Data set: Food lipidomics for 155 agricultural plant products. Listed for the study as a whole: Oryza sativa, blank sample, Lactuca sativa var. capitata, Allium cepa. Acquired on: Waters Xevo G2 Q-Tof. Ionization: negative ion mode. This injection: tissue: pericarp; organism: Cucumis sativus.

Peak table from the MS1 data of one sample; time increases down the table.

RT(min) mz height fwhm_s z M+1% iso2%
5.20 691.5744 1.9e2 2 - - -
5.23 981.5386 7.1e2 10 - - -
5.23 1013.5219 2.3e2 11 - - -
5.23 998.7203 2.2e2 7 - - -
5.23 1011.5587 2.0e2 13 - - -
5.26 1082.4181 5.7e2 8 - - -
5.26 1031.5558 5.6e2 9 1 52 -
5.26 983.5275 5.5e2 10 1 70 -
5.26 1013.5700 2.9e2 8 - - -
5.26 1028.4345 2.8e2 8 - - -
5.30 979.5628 7.1e2 8 - - -
5.30 985.5440 6.4e2 7 - - -
5.30 1001.5660 5.5e2 7 - - -
5.30 1038.4733 5.1e2 9 - - -
5.30 962.5459 3.7e2 10 - - -
5.30 134.8927 3.3e2 5 - - -
5.30 1009.4676 2.6e2 9 - - -
5.30 994.5415 2.4e2 11 - - -
5.32 992.5596 7.3e2 4 1 66 -
5.32 1055.5406 7.2e2 7 - - -
5.32 1005.5554 7.1e2 10 - - -
5.32 1049.5159 4.4e2 7 - - -
5.32 1014.5640 4.2e2 6 1 99 94
5.32 980.5482 2.9e2 9 - - -
5.32 1039.4607 2.7e2 7 - - -
5.34 1004.5686 7.2e2 8 - - -
5.34 1039.5682 4.6e2 7 - - -
5.34 1029.5820 4.1e2 9 - - -
5.34 1021.5825 3.9e2 9 - - -
5.36 996.5512 5.5e2 12 - - -
5.37 769.5858 6.7e2 10 - - -
5.37 695.4699 5.8e2 4 - - -
5.37 195.8143 4.4e2 6 - - -
5.37 1023.4995 2.5e2 3 - - -
5.38 692.4402 2.1e2 6 - - -
5.39 769.5773 5.3e2 6 - - -
5.39 841.5803 2.8e2 3 - - -
5.39 221.8427 2.7e2 13 - - -
5.39 690.5963 2.7e2 4 - - -
5.39 320.7183 2.6e2 4 - - -
5.40 717.6069 4.2e2 5 - - -
5.40 694.4508 4.0e2 9 - - -
5.40 159.9765 2.1e2 4 - - -
5.41 700.6119 4.3e2 5 - - -
5.41 858.6113 3.8e2 3 - - -
5.41 1000.5539 3.2e2 2 - - -
5.41 142.8862 3.1e2 3 - - -
5.41 120.0566 2.8e2 2 - - -
5.41 1005.5516 2.4e2 5 - - -
5.41 691.4411 6.4e2 3 - - -
5.41 840.5801 5.7e2 8 - - -
5.41 802.5678 4.3e2 2 - - -
5.41 952.5189 3.9e2 12 - - -
5.41 864.6704 3.5e2 4 - - -
5.41 1054.5241 2.7e2 2 - - -
5.42 844.6091 3.8e2 5 - - -
5.42 696.4651 2.7e2 6 - - -
5.42 925.6501 2.2e2 3 - - -
5.42 671.4699 6.7e2 6 - - -
5.42 856.6101 5.8e2 5 - - -
5.42 881.6376 3.4e2 3 - - -
5.42 127.0527 2.6e2 4 - - -
5.43 702.5954 7.4e2 1 - - -
5.43 694.4673 3.4e2 6 - - -
5.43 966.5393 2.5e2 3 - - -
5.44 914.6606 6.8e2 3 - - -
5.44 909.6959 6.2e2 6 - - -
5.44 874.6975 4.7e2 3 - - -
5.44 987.6718 3.7e2 3 - - -
5.44 928.6220 2.1e2 4 - - -
5.44 923.6247 5.9e2 2 - - -
5.44 666.6098 5.8e2 3 - - -
5.44 826.5949 4.7e2 5 - - -
5.44 1004.5126 3.9e2 4 - - -
5.44 828.6035 3.7e2 5 - - -
5.44 730.6084 3.5e2 6 - - -
5.44 912.6803 3.4e2 3 - - -
5.44 911.7035 3.2e2 5 - - -
5.44 1002.5356 3.1e2 5 - - -
5.44 159.9743 2.3e2 4 - - -
5.45 320.7170 6.2e2 3 - - -
5.45 702.5751 6.0e2 5 1 63 -
5.45 909.6780 4.6e2 4 - - -
5.45 699.5946 3.7e2 3 - - -
5.45 324.7151 3.1e2 5 - - -
5.45 925.6672 2.1e2 5 - - -
5.45 121.0431 1.9e2 6 - - -
5.46 938.6664 6.6e2 4 - - -
5.46 910.6815 5.4e2 5 - - -
5.46 928.6428 1.9e2 4 - - -
5.47 797.5979 5.8e2 6 - - -
5.47 842.6038 5.7e2 4 - - -
5.47 908.6946 3.5e2 6 - - -
5.47 134.8984 3.0e2 4 - - -
5.48 811.6210 7.3e2 2 - - -
5.49 856.5976 4.4e2 5 - - -
5.49 942.6032 3.9e2 6 - - -
5.49 693.5272 3.3e2 3 - - -
5.49 841.5833 2.8e2 2 - - -
5.50 1002.7204 4.1e2 2 - - -
5.50 840.5664 3.9e2 3 - - -
5.51 895.6619 5.1e2 1 - - -
5.51 854.5989 2.7e2 4 - - -
5.51 922.6997 2.0e2 3 - - -
5.52 783.5991 6.7e2 7 1 68 -
5.52 1089.7269 2.9e2 2 - - -
5.52 559.4756 2.9e2 4 - - -
5.52 1000.7458 6.4e2 3 - - -
5.52 1002.7071 4.5e2 1 - - -
5.52 672.4637 3.7e2 3 - - -
5.52 144.8831 2.9e2 3 - - -
5.52 970.6872 2.3e2 5 - - -
5.52 908.5833 2.2e2 4 - - -
5.53 812.6154 6.3e2 5 - - -
5.53 984.6687 4.2e2 3 - - -
5.53 670.4583 4.0e2 3 - - -
5.53 1061.6864 3.9e2 3 - - -
5.53 142.8833 2.8e2 6 - - -
5.53 801.6266 2.0e2 2 - - -
5.53 941.7114 6.7e2 4 - - -
5.53 843.5896 3.1e2 4 - - -
5.53 106.0422 2.1e2 20 - - -
5.54 955.6527 5.5e2 3 - - -
5.54 1011.5746 5.0e2 6 1 84 -
5.54 940.7211 2.0e2 4 - - -
5.55 866.5969 3.6e2 5 - - -
5.55 1009.5866 3.4e2 6 1 83 -
5.55 137.0093 2.9e2 4 - - -
5.55 144.9252 2.4e2 4 - - -
5.57 941.5502 5.0e2 4 - - -
5.57 800.5504 2.9e2 11 - - -
5.57 854.5859 2.2e2 7 - - -
5.57 987.5687 2.1e2 4 - - -
5.58 134.8939 6.3e2 6 - - -
5.58 691.4365 5.4e2 18 1 59 -
5.58 929.5305 3.9e2 6 - - -
5.58 999.5554 3.7e2 8 - - -
5.58 977.5651 3.6e2 6 - - -
5.58 930.5116 2.2e2 6 - - -
5.59 996.5773 5.7e2 4 - - -
5.59 927.5098 5.6e2 7 - - -
5.59 322.7149 3.3e2 7 - - -
5.59 1001.5520 2.3e2 2 - - -
5.59 1036.5407 2.3e2 4 - - -
5.60 531.4455 6.4e2 6 - - -
5.60 897.5757 4.3e2 2 - - -
5.60 1013.5809 3.0e2 7 - - -
5.61 1051.5118 4.7e2 4 - - -
5.61 990.5310 3.6e2 4 - - -
5.61 692.4234 3.6e2 5 - - -
5.61 694.4602 3.2e2 15 - - -
5.61 978.5639 2.7e2 7 - - -
5.61 801.6124 2.1e2 6 - - -
5.62 928.5103 7.1e2 6 - - -
5.62 671.4642 6.2e2 7 - - -
5.62 195.8098 4.0e2 5 - - -
5.62 975.5754 3.8e2 6 - - -
5.62 981.5455 3.5e2 6 - - -
5.62 895.6765 2.9e2 4 - - -
5.63 671.4754 6.9e2 11 - - -
5.63 701.6060 4.6e2 5 - - -
5.63 674.5791 2.1e2 4 - - -
5.64 877.6740 3.3e2 5 - - -
5.64 299.2022 3.0e2 14 - - -
5.64 704.5984 2.1e2 3 1 42 -
5.64 130.0404 1.9e2 3 - - -
5.65 856.6144 4.0e2 5 - - -
5.65 115.9210 2.0e2 3 - - -
5.66 638.6054 6.1e2 3 - - -
5.66 670.4576 3.7e2 4 - - -
5.66 101.9348 2.7e2 5 - - -
5.66 134.0363 2.5e2 9 - - -
5.66 829.5962 2.3e2 7 - - -
5.66 856.6328 4.8e2 7 - - -
5.66 951.5192 4.7e2 9 - - -
5.66 920.6709 3.1e2 5 - - -
5.66 995.5697 1.9e2 7 - - -
5.67 672.4766 3.5e2 8 - - -
5.69 901.6658 7.0e2 6 - - -
5.69 876.6682 5.5e2 5 - - -
5.69 697.6158 3.4e2 5 - - -
5.69 713.6090 2.4e2 7 - - -
5.70 764.6461 7.3e2 5 - - -
5.70 855.6324 4.6e2 10 - - -
5.70 838.6871 2.2e2 6 - - -
5.73 810.6146 4.9e2 9 - - -
5.73 1029.7136 3.0e2 8 - - -
5.73 844.5956 2.7e2 7 - - -
5.75 1051.5682 2.6e2 6 - - -
5.76 892.6089 3.8e2 8 - - -
5.76 909.5962 2.6e2 7 - - -
5.76 827.6401 2.3e2 8 - - -
5.78 1051.7447 3.9e2 6 1 60 -
5.78 320.7153 2.8e2 14 - - -
5.78 121.0408 2.3e2 7 - - -
5.80 322.7225 7.2e2 3 - - -
5.80 981.7285 4.4e2 4 - - -
5.80 982.7113 3.5e2 4 - - -
5.80 809.6042 2.6e2 10 - - -
5.82 886.6772 3.1e2 3 - - -
5.82 919.7224 2.7e2 3 - - -
5.83 1091.7392 2.8e2 4 - - -
5.83 224.9014 2.0e2 3 - - -
5.83 873.6342 4.6e2 3 - - -
5.83 922.5887 2.1e2 6 - - -
5.84 694.4526 3.7e2 6 - - -
5.84 320.7207 2.4e2 6 - - -
5.84 1075.7546 2.2e2 2 - - -
5.84 148.0498 2.0e2 8 - - -
5.84 697.4876 1.9e2 10 - - -
5.85 898.6396 7.4e2 5 1 75 -
5.85 197.8085 4.1e2 5 - - -
5.85 1125.7046 4.1e2 2 - - -
5.85 951.5139 3.7e2 2 - - -
5.85 299.2037 3.5e2 3 - - -
5.85 556.5235 3.7e2 3 - - -
5.85 939.5553 2.9e2 6 - - -
5.85 887.6618 2.7e2 2 - - -
5.86 545.4604 3.5e2 2 - - -
5.86 1065.7183 2.7e2 4 - - -
5.86 1070.7049 2.7e2 2 - - -
5.86 875.6484 2.3e2 7 - - -
5.86 1097.7385 5.1e2 4 - - -
5.86 798.5988 4.4e2 3 - - -
5.86 801.6251 4.4e2 3 - - -
5.86 150.0692 1.9e2 4 - - -
5.87 1071.7192 3.8e2 3 - - -
5.87 322.7147 2.9e2 2 - - -
5.87 884.6645 6.5e2 2 - - -
5.87 694.4639 4.0e2 2 - - -
5.87 142.8869 2.8e2 3 - - -
5.87 116.9303 2.0e2 3 - - -
5.88 1069.7159 6.0e2 3 - - -
5.88 673.4721 2.9e2 2 - - -
5.88 910.5929 2.6e2 2 - - -
5.88 142.8823 2.3e2 7 - - -
5.88 766.6734 2.3e2 2 - - -
5.88 1096.7422 6.9e2 3 - - -
5.88 698.6329 5.6e2 3 1 47 -
5.88 780.6007 3.9e2 2 - - -
5.88 123.0555 3.4e2 8 - - -
5.88 768.6547 2.3e2 6 - - -
5.88 144.9233 2.2e2 2 - - -
5.89 672.4735 3.3e2 5 - - -
5.89 692.4594 2.3e2 3 - - -
5.89 847.6347 5.7e2 3 - - -
5.89 1070.7299 4.9e2 3 - - -
5.89 670.4596 4.9e2 9 - - -
5.89 767.6712 3.0e2 2 - - -
5.89 1070.7116 3.6e2 2 - - -
5.89 849.6248 3.4e2 2 - - -
5.89 101.9341 2.8e2 2 - - -
5.90 868.6177 7.1e2 5 - - -
5.90 859.6675 6.2e2 3 - - -
5.90 747.6405 4.0e2 2 - - -
5.90 136.0506 3.5e2 4 - - -
5.90 840.5888 2.4e2 2 - - -
5.90 219.8456 1.9e2 2 - - -
5.90 952.5339 2.4e2 2 - - -
5.91 107.0260 2.1e2 5 - - -
5.92 890.6761 7.1e2 7 - - -
5.92 939.5487 4.1e2 6 - - -
5.92 1030.7265 3.9e2 6 - - -
5.92 123.0589 2.9e2 4 - - -
5.92 823.6326 3.6e2 8 - - -
5.92 134.8949 3.3e2 3 - - -
5.92 952.7394 2.9e2 3 - - -
5.92 1013.6876 2.6e2 2 - - -
5.92 136.0539 2.1e2 2 - - -
5.92 708.6194 1.9e2 5 - - -
5.93 826.6166 4.8e2 3 - - -
5.93 762.5959 4.3e2 6 - - -
5.93 322.7155 4.2e2 13 - - -
5.94 869.6199 4.5e2 7 - - -
5.94 713.6391 2.6e2 5 - - -
5.94 952.6913 2.5e2 3 - - -
5.95 180.8411 7.3e2 11 - - -
5.95 695.6400 5.4e2 6 - - -
5.95 950.6591 4.7e2 5 1 64 -
5.95 897.6837 3.4e2 6 - - -
5.95 324.7097 2.3e2 5 - - -
5.95 148.0493 2.2e2 5 - - -
5.95 887.7015 2.0e2 6 - - -
5.96 889.6713 4.9e2 6 - - -
5.96 852.7057 4.3e2 3 - - -
5.97 872.6318 5.1e2 4 - - -
5.97 792.6142 3.8e2 3 - - -
5.97 749.6601 3.7e2 5 - - -
5.97 485.2803 2.3e2 5 - - -
6.00 299.2055 7.5e2 3 - - -
6.00 840.6377 4.4e2 4 - - -
6.01 930.7290 4.1e2 4 - - -
6.01 811.6310 4.1e2 5 - - -
6.01 920.6905 2.5e2 5 1 48 -
6.01 1100.7733 3.9e2 4 - - -
6.01 846.6566 3.9e2 4 - - -
6.01 106.0419 3.7e2 2 - - -
6.01 1099.7439 3.4e2 2 - - -
6.01 876.6401 3.0e2 6 - - -
6.02 930.7144 3.7e2 4 - - -
6.03 144.8824 5.8e2 8 - - -
6.03 895.6355 4.0e2 3 1 72 -
6.04 845.6566 6.9e2 5 - - -
6.04 984.7275 2.9e2 6 - - -
6.04 890.6458 2.7e2 4 - - -
6.04 1089.7251 2.6e2 4 - - -
6.04 924.6072 6.1e2 4 1 50 -
6.04 868.6073 4.8e2 8 - - -
6.04 142.8831 4.0e2 5 - - -
6.04 1053.7695 3.4e2 5 - - -
6.06 894.6266 4.5e2 5 - - -
6.06 849.6184 3.6e2 6 - - -
6.06 974.5798 2.2e2 4 - - -
6.06 968.5320 2.1e2 5 - - -
6.07 927.5723 3.8e2 5 - - -
6.07 912.6259 3.0e2 4 - - -
6.07 911.6087 2.8e2 8 - - -
6.07 187.9427 2.0e2 7 - - -
6.09 101.9335 2.5e2 7 - - -
6.10 954.5227 2.3e2 5 - - -
6.12 509.4888 6.0e2 4 1 34 -
6.12 840.5812 4.0e2 3 - - -
6.12 696.6655 2.2e2 3 - - -
6.14 702.6143 7.4e2 4 - - -
6.14 759.6402 2.0e2 4 - - -
6.15 937.5547 4.1e2 4 - - -
6.15 732.6282 2.4e2 5 - - -
6.15 912.6146 2.1e2 2 - - -
6.15 697.4904 2.0e2 7 - - -
6.15 703.6286 4.7e2 4 - - -
6.15 714.6649 3.3e2 2 - - -
6.16 694.4644 3.3e2 4 - - -
6.16 1440.9063 2.7e2 3 - - -
6.16 1057.7654 5.1e2 2 1 64 -
6.16 764.6138 5.0e2 10 1 71 -
6.16 872.5710 4.7e2 4 - - -
6.16 299.2012 4.2e2 9 - - -
6.16 1082.7628 2.3e2 3 - - -
6.16 854.5929 2.2e2 5 - - -
6.17 197.8079 5.0e2 9 - - -
6.17 856.6189 2.3e2 6 - - -
6.17 882.6199 2.0e2 3 - - -
6.17 883.6673 4.1e2 3 - - -
6.17 742.6527 3.4e2 5 - - -
6.17 199.8056 2.8e2 7 - - -
6.18 877.6588 6.8e2 3 - - -
6.18 780.6055 2.9e2 2 - - -
6.18 838.6484 5.7e2 4 - - -
6.18 716.6216 2.0e2 4 - - -
6.18 1441.9087 2.0e2 4 - - -
6.19 176.8465 6.5e2 4 - - -
6.20 851.6371 6.8e2 4 - - -
6.20 741.6430 6.5e2 3 - - -
6.20 853.6574 4.6e2 2 - - -
6.20 195.8094 3.8e2 5 - - -
6.20 793.6668 3.5e2 4 - - -
6.20 715.6288 2.2e2 5 - - -
6.21 806.6262 4.4e2 2 - - -
6.21 692.4354 3.8e2 5 - - -
6.21 144.8826 3.6e2 4 - - -
6.21 148.0516 2.6e2 3 - - -
6.22 840.5826 4.8e2 2 - - -
6.22 1439.9366 2.6e2 2 - - -
6.22 136.0506 2.4e2 4 - - -
6.22 807.6116 5.5e2 3 - - -
6.22 761.5870 4.8e2 4 - - -
6.22 898.6838 3.4e2 3 - - -
6.22 792.6819 3.0e2 1 - - -
6.22 846.5605 2.6e2 3 - - -
6.23 938.5287 3.4e2 2 - - -
6.23 1066.7464 2.2e2 3 - - -
6.24 862.6995 3.1e2 2 - - -
6.24 1092.7547 2.5e2 2 - - -
6.25 825.6371 7.4e2 3 - - -
6.25 851.6378 6.3e2 1 - - -
6.25 959.7377 6.0e2 2 - - -
6.25 299.2012 5.1e2 3 - - -
6.25 696.4666 2.9e2 3 - - -
6.25 1032.7606 2.5e2 3 - - -
6.25 914.6764 2.5e2 5 - - -
6.25 587.5092 2.4e2 4 - - -
6.25 1093.7722 2.3e2 4 - - -
6.26 960.7300 4.7e2 2 - - -
6.26 828.6396 3.0e2 1 - - -
6.26 850.6375 6.2e2 2 - - -
6.26 197.8094 4.2e2 3 - - -
6.26 707.4478 2.1e2 3 - - -
6.27 1091.7360 2.8e2 3 - - -
6.27 756.6818 2.2e2 2 - - -
6.27 854.6539 6.5e2 5 - - -
6.27 123.0583 2.5e2 2 - - -
6.27 937.5327 5.5e2 4 - - -
6.27 1092.7428 4.8e2 3 - - -
6.28 767.4125 2.5e2 2 - - -
6.28 121.0422 2.2e2 3 - - -
6.28 897.6664 1.9e2 3 - - -
6.28 1102.7691 6.5e2 3 - - -
6.28 875.6576 4.1e2 3 - - -
6.28 902.6879 3.8e2 1 - - -
6.28 876.6536 3.6e2 2 - - -
